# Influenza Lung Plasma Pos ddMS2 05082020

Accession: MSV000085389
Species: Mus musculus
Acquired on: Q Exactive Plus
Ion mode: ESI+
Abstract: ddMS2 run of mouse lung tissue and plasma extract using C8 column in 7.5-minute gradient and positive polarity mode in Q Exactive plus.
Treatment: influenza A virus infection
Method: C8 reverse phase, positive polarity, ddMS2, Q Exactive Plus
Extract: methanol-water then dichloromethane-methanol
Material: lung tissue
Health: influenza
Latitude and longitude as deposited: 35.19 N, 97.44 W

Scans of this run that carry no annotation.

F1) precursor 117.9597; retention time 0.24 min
m/z intensità
59.074 100
58.066 96

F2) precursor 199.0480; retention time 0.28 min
m/z intensità
199.048 100
80.949 80
82.946 46
141.072 10
110.072 7
84.960 7
174.986 5
84.081 4
70.066 4
96.064 3
119.979 3
50.924 3

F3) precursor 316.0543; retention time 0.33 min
m/z intensità
169.986 100
199.991 16
164.930 15
257.949 10
70.066 9
200.041 5
182.902 4
84.082 3
196.878 3
140.068 3
62.983 2
110.072 2
129.103 2
86.097 2
72.081 2
118.087 1
80.948 1
134.082 1

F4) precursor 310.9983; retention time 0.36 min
m/z intensità
164.930 100
191.041 65
142.948 18
169.986 17
213.001 8
80.949 6
62.983 5
164.030 5
124.938 3
191.077 3
82.945 3
173.030 2
158.922 2
175.002 2
156.975 2
310.997 2
185.960 2
213.075 2

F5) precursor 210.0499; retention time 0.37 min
m/z intensità
210.050 100
172.953 84
154.942 34
190.963 26
146.019 20
136.931 13
186.968 7
195.968 6
150.014 6
117.988 6
158.972 3
129.019 3
168.997 3
130.982 2
204.978 2
156.997 2
62.982 2
77.969 1

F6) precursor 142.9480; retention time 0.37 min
m/z intensità
124.938 100
142.948 59
81.009 5

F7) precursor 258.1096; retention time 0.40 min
m/z intensità
104.107 100
258.110 31
125.000 22
86.097 16
184.074 12
60.082 6
140.068 4
141.072 3
98.985 2
71.074 2

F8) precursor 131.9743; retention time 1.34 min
m/z intensità
86.097 100
122.020 55
99.004 27
90.904 24
97.008 7
69.071 5
90.056 4
78.998 3
108.914 3
104.009 3
117.057 2
72.938 2
86.061 2
80.993 2
86.006 1
126.962 1
71.930 1
56.966 1

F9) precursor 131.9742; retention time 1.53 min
m/z intensità
86.097 100
122.020 69
99.004 36
90.904 29
97.008 9
69.071 4
108.914 4
90.056 4
80.993 3
78.998 3
86.061 2
72.938 2
104.009 2
56.966 2
60.987 2
125.961 2
71.930 2
126.998 2

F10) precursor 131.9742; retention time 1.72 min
m/z intensità
86.097 100
122.020 82
99.004 41
90.904 34
97.008 9
86.060 4
108.914 3
72.938 3
69.071 3
78.997 3
80.993 3
125.961 3
108.951 3
56.966 2
60.987 2
104.009 2
90.056 2
90.948 2

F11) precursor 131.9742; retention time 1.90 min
m/z intensità
86.097 100
122.020 92
99.004 48
90.904 42
97.008 9
80.993 6
108.914 6
78.998 5
69.071 5
86.061 3
56.966 3
90.056 3
126.961 2
72.081 2
71.930 2
125.961 2
91.058 2
72.938 2

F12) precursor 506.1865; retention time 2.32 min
m/z intensità
462.196 100
403.122 57
291.113 24
60.082 17
506.185 12
249.102 12
127.033 9
173.071 7
70.067 6
126.025 6
86.098 6
289.097 5
221.107 4
110.072 4
72.082 4
279.113 4
84.081 3
67.043 3

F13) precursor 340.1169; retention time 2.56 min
m/z intensità
322.107 100
294.112 68
107.050 67
280.097 64
220.076 60
121.029 45
234.094 34
262.086 18
248.071 16
134.060 14
105.034 14
168.045 13
186.055 13
233.091 10
141.030 9
219.078 9
115.055 8
188.082 8

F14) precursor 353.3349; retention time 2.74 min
m/z intensità
85.029 100
353.335 45
285.206 4
153.158 3
57.071 2
57.034 2
95.086 1
183.174 1

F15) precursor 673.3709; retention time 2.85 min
m/z intensità
177.088 100
283.151 37
207.099 34
301.161 5
69.045 3
253.140 3
269.136 2
359.204 2
96.056 2
329.193 2
377.214 2

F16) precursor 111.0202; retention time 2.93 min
m/z intensità
88.005 100
97.010 65
111.021 14
78.999 5
106.015 4
57.936 2
100.014 2
55.055 1
69.070 1
98.962 1

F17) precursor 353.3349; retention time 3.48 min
m/z intensità
85.029 100
353.336 51
184.074 8
285.206 5
57.071 4
312.325 4
153.159 3
95.086 3
125.000 2
86.097 2
71.086 2
81.070 2
67.055 2
83.086 1
69.071 1
183.174 1
85.102 1

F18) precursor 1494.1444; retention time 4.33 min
m/z intensità
184.073 100
125.000 23
1494.146 19
760.583 13
734.569 13
104.107 2
185.077 2
759.568 1

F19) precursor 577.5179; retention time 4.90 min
m/z intensità
577.517 100
95.086 33
81.071 32
57.071 32
69.071 30
67.055 30
55.055 29
264.269 21
83.086 20
71.086 20
109.102 16
265.275 12
97.101 11
85.102 10
93.070 10
79.055 9
121.102 7
82.066 7

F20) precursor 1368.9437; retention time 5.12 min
m/z intensità
663.454 100
495.266 79
327.078 52
439.203 48
383.140 28
607.392 28
551.329 13
251.046 6
663.339 3
147.117 2
663.570 2
272.796 2
859.599 2
652.226 2
451.896 2
1207.059 2
257.228 1
301.300 1

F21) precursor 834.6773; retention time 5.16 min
m/z intensità
834.683 100
184.074 81
86.097 29
125.000 15
207.998 8
146.983 5
203.054 5
71.074 4
651.530 4
67.055 4
775.527 3
60.082 3
95.086 3
120.967 3
171.150 3
672.631 3
81.071 2
654.621 2

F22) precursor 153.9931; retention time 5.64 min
m/z intensità
113.017 100
90.001 81
101.012 52
112.018 40
89.003 39
99.006 38
71.941 29
119.957 25
112.967 21
98.008 18
117.960 15
137.968 11
110.017 11
80.996 7
130.978 6
118.960 6
142.973 6
135.970 6

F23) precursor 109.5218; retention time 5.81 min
m/z intensità
87.005 100
96.010 12
77.999 12
98.014 11
86.007 5
74.998 4
72.938 3
89.009 2
71.941 2
68.994 2
90.948 2
65.993 1

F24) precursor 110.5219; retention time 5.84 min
m/z intensità
88.005 100
87.005 65
97.010 55
96.010 8
77.999 6
79.000 5
99.014 3
106.015 3
72.938 2
57.936 2
90.948 2

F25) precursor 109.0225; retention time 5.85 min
m/z intensità
86.007 100
98.014 79
74.998 23
77.002 14
95.012 13
89.009 12
109.023 11
71.941 11
67.055 8
84.003 6
65.993 5
81.071 5
70.942 4
89.951 3
88.953 2
54.938 2
107.019 2
67.996 1

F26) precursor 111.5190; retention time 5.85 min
m/z intensità
88.005 100
97.010 69
89.002 67
98.008 34
100.014 6
106.015 5
79.997 4
57.936 4
107.013 4
79.000 4
59.931 2
98.962 2
61.070 2
68.102 1
50.077 1

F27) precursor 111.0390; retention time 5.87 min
m/z intensità
88.005 100
97.010 64
106.015 5
78.999 4
87.004 3
100.014 2
57.936 2
98.962 1

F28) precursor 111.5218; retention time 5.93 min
m/z intensità
88.005 100
97.010 60
89.002 57
98.008 34
100.012 5
78.999 4
106.015 3
107.013 3
57.936 3
56.966 2
79.997 2
70.943 2
98.962 1

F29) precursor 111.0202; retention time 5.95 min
m/z intensità
88.005 100
97.010 61
87.005 14
111.020 4
78.999 4
99.014 4
77.999 2
106.015 2
56.966 2
100.015 2
72.938 2
57.935 1
60.045 1

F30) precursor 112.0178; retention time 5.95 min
m/z intensità
89.002 100
98.008 72
88.005 5
107.013 4
79.997 4
97.010 4
112.018 3
100.012 3
70.942 3
101.011 2
59.931 2

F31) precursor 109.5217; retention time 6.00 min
m/z intensità
87.005 100
96.010 11
77.999 11
86.007 5
72.938 3
90.948 2
98.014 1

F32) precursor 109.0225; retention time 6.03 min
m/z intensità
86.007 100
95.012 13
77.002 13
98.014 7
109.023 4
70.942 4
74.998 3
88.953 2
71.941 2
67.055 2
89.009 1
67.997 1

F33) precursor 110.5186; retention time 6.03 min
m/z intensità
87.005 100
88.005 20
96.010 13
77.999 12
97.010 11
72.938 5
99.014 4
90.948 3
108.958 1
56.966 1

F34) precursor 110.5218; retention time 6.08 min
m/z intensità
87.005 100
88.005 14
77.999 12
96.010 10
97.010 7
72.938 5
99.014 3
90.948 3
108.959 1

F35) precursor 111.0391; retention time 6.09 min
m/z intensità
88.005 100
97.010 58
87.005 17
56.966 8
99.014 6
78.999 4
60.045 4
77.999 3
106.015 3
96.010 2
72.938 2
79.019 2
57.936 2

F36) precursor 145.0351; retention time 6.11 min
m/z intensità
121.966 100
62.930 38
122.020 26
103.956 12
145.035 3
140.030 3
97.008 3
78.998 2
131.962 2
99.044 1
80.940 1

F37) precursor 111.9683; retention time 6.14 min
m/z intensità
89.002 100
98.008 68
70.943 10
88.005 8
97.010 5
79.997 5
107.013 3
88.953 3
100.015 3
56.965 2
101.011 2
111.969 2
95.025 2
59.931 1
84.081 1

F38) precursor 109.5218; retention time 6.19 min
m/z intensità
87.005 100
96.010 13
77.999 12
86.007 4
72.938 3
90.948 2

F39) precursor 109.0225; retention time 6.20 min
m/z intensità
86.007 100
77.002 13
95.012 11
98.014 6
74.998 4
70.942 3
88.953 2
109.023 2
71.941 2
84.003 1
67.055 1

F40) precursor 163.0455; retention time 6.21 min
m/z intensità
140.030 100
163.046 55
139.982 45
116.966 24
80.946 12
138.034 7
122.019 7
121.958 4
98.956 4
84.960 3
93.070 1

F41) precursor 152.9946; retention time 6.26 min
m/z intensità
111.969 100
70.942 80
129.979 27
88.953 18
152.995 7
83.050 4
89.002 4
111.044 3
113.964 2
79.055 2
125.060 2
93.070 1
55.055 1
107.086 1
98.008 1
72.938 1
70.996 1
130.017 1

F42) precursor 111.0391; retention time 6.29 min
m/z intensità
88.005 100
97.010 57
87.005 19
56.966 8
60.045 4
78.999 4
106.015 4
99.014 4
77.999 3
96.010 2
100.014 2
72.938 2
79.018 2
57.936 1
98.962 1

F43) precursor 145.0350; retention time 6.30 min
m/z intensità
121.966 100
122.020 41
62.930 34
103.956 11
140.030 5
97.008 4
145.035 3
78.998 2
60.987 2
80.940 2
84.960 1
104.009 1
99.045 1

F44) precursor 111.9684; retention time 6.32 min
m/z intensità
89.002 100
98.008 57
70.942 19
88.953 7
88.005 6
97.010 5
107.013 4
111.969 4
79.997 3
59.931 2
56.966 2

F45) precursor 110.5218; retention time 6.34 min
m/z intensità
87.005 100
88.005 14
77.999 13
96.010 11
97.010 8
72.938 5
90.948 3
99.014 2
108.959 1

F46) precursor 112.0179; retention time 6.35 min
m/z intensità
89.002 100
98.008 69
70.942 23
88.953 9
88.005 5
97.010 4
79.997 4
107.013 3
59.931 2
112.018 2
56.966 2
100.014 2
101.012 2
95.061 1
100.957 1
106.964 1
95.025 1

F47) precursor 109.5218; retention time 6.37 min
m/z intensità
87.005 100
96.010 12
77.999 10
86.007 5
72.938 3
90.948 2

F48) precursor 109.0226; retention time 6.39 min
m/z intensità
86.007 100
95.012 11
77.002 11
74.998 4
70.942 3
98.014 2
88.953 2
67.055 1

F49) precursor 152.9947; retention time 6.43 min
m/z intensità
111.969 100
70.942 84
129.979 29
88.953 21
83.050 6
111.044 4
152.995 4
113.964 2
93.070 2
79.055 2
67.055 1
65.039 1
110.036 1
107.086 1
125.060 1
97.065 1

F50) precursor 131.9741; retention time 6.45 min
m/z intensità
122.020 100
86.097 58
99.004 53
90.904 49
97.008 10
72.938 10
113.964 9
108.914 8
78.998 6
107.951 6
89.941 5
108.951 4
90.948 4
60.987 4
80.993 4
125.961 3
85.054 3
73.106 2

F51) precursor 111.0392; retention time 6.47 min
m/z intensità
88.005 100
97.010 61
87.005 14
56.966 6
60.045 4
78.999 4
106.015 3
79.018 2
99.014 1
77.999 1
72.938 1
57.935 1
96.010 1
69.994 1
98.962 1

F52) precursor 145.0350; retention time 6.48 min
m/z intensità
121.966 100
122.020 59
62.930 36
103.956 11
97.008 6
140.030 5
145.036 3
78.998 3
84.960 2
99.045 2
104.009 2
60.987 1
80.940 1
131.962 1

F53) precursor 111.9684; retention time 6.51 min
m/z intensità
89.002 100
98.008 65
70.942 25
88.953 10
88.005 7
97.010 5
111.969 4
79.997 4
107.013 3
56.966 2
95.061 1
84.082 1
106.963 1
100.957 1
100.015 1
77.013 1
95.024 1

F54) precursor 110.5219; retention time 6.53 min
m/z intensità
87.005 100
88.005 24
97.010 13
96.010 11
77.999 10
72.938 5
90.948 3
56.966 2
99.014 1
108.959 1

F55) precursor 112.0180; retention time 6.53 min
m/z intensità
89.002 100
98.008 66
70.942 27
88.953 9
88.005 5
97.010 5
107.013 4
79.997 3
95.061 2
100.957 1
59.931 1
106.963 1
56.966 1
70.992 1

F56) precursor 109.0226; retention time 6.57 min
m/z intensità
86.007 100
95.012 15
77.002 11
67.055 6
74.998 3
81.070 3
70.942 3
88.953 3
98.014 2
79.055 1
84.003 1
71.941 1

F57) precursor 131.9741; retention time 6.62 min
m/z intensità
122.020 100
90.904 66
99.004 52
86.097 51
97.008 12
72.938 7
78.998 6
108.914 5
86.061 5
80.993 5
107.951 4
71.930 4
125.961 4
60.987 3
108.951 3
69.071 3
89.955 2
104.009 2

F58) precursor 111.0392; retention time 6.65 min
m/z intensità
88.005 100
97.010 58
56.966 10
60.045 6
87.005 6
78.999 4
106.015 3
79.018 3
83.061 2
57.936 1

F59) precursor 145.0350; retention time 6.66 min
m/z intensità
122.020 100
121.966 53
62.930 19
97.008 14
84.960 7
140.030 7
103.956 6
99.044 5
78.998 4
145.036 3
104.009 3
60.987 3
70.079 2
71.050 2
70.074 1
102.971 1
85.964 1
99.004 1

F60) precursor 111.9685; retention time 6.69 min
m/z intensità
89.002 100
98.008 62
70.942 25
88.953 13
88.005 8
97.010 5
107.013 4
111.969 4
95.061 3
79.997 3
56.966 2
84.081 2
106.963 2
70.066 2
95.025 2
77.018 1
84.045 1
56.050 1

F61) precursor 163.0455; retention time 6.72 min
m/z intensità
139.982 100
140.030 94
116.966 63
163.046 40
80.946 27
98.956 9
84.960 8
138.034 6
122.019 6
107.086 3
79.054 2
93.070 2
81.070 2
117.070 2
102.970 2
105.034 1
145.065 1
113.964 1

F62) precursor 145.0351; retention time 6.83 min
m/z intensità
122.020 100
121.966 25
97.008 11
84.960 11
62.930 9
99.045 9
140.030 6
78.998 5
103.956 4
145.036 3
104.009 3
71.050 3
85.964 3
60.987 3
117.070 2
127.039 2
135.007 1
102.971 1

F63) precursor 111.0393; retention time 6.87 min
m/z intensità
88.005 100
97.010 61
56.966 15
88.024 13
60.045 10
87.005 4
79.018 4
78.999 3
106.015 3
83.061 2
74.976 2
57.936 2
83.050 1
55.055 1
82.053 1

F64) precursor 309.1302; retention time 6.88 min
m/z intensità
309.131 100
267.883 14
70.972 10
257.879 8
113.964 7
70.969 7
84.961 6
280.886 6
265.152 5
118.845 5
76.878 5
113.052 5
113.892 5
221.174 5
123.067 5
220.163 4
63.944 4

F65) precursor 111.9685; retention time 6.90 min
m/z intensità
89.002 100
98.008 68
70.942 24
88.953 14
88.005 8
95.061 5
97.010 5
111.969 4
107.013 4
56.966 3
84.081 3
84.045 3
70.066 3
95.025 3
67.055 2
79.997 2
106.963 2
56.050 2

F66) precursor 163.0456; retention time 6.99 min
m/z intensità
139.982 100
140.030 83
116.966 68
80.946 34
163.046 32
98.956 11
84.960 7
138.034 6
122.019 4
79.055 3
107.086 3
93.070 2
105.033 2
117.070 2
95.086 2
81.070 2
102.970 2
85.963 2

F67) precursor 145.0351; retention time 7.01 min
m/z intensità
122.020 100
121.966 20
97.008 13
84.960 12
99.045 7
140.030 6
62.930 5
78.998 4
71.050 3
102.971 3
104.009 3
85.964 3
127.039 2
103.956 2
56.966 2
60.987 2
116.997 2
145.037 2

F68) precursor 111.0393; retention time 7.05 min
m/z intensità
88.005 100
97.010 62
56.966 16
88.024 14
60.045 10
79.019 5
106.015 4
78.999 3
83.061 3
87.005 3
55.055 2
83.050 2
74.976 2
94.030 1
82.053 1
98.962 1
93.070 1
57.935 1

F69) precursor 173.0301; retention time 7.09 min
m/z intensità
149.941 100
90.904 75
131.930 48
150.014 25
149.960 22
122.020 21
90.948 20
131.975 20
72.938 18
108.914 8
132.004 8
167.972 7
99.004 6
148.977 5
130.967 5
167.951 5
149.985 5
107.951 5

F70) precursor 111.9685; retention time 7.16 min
m/z intensità
89.003 100
98.008 73
70.942 27
88.953 14
88.005 10
97.010 6
95.061 6
56.966 5
107.013 5
111.969 4
84.081 3
70.066 3
68.050 3
84.045 3
95.025 3
56.050 3
106.963 3
79.997 3

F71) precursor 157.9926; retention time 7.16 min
m/z intensità
157.993 100
125.003 62
97.008 38
106.992 32
111.969 28
129.979 16
139.982 16
116.967 15
78.998 12
70.942 10
54.948 7
88.953 6
80.946 5
102.092 3
147.989 3
112.076 3
98.956 3
113.060 3

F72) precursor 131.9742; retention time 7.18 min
m/z intensità
122.020 100
99.004 51
86.097 50
90.904 37
97.008 12
80.993 5
108.914 5
78.998 5
104.009 4
125.962 4
107.951 4
70.928 3
60.987 3
72.938 2
108.952 2
72.931 2
126.962 2
126.999 2

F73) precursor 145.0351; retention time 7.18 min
m/z intensità
122.020 100
121.966 21
97.008 13
84.960 11
99.045 10
62.930 5
140.030 4
104.009 3
78.998 3
71.050 3
60.987 3
102.971 2
145.036 2
127.040 2
117.070 2
85.029 2
85.964 2
135.008 2

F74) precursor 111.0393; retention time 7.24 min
m/z intensità
88.005 100
97.010 61
56.966 19
88.024 16
60.045 11
79.018 5
78.999 4
83.061 4
106.015 3
55.055 3
83.050 3
87.005 2
74.976 2
82.053 2
93.071 2
94.029 2
68.050 1
98.962 1
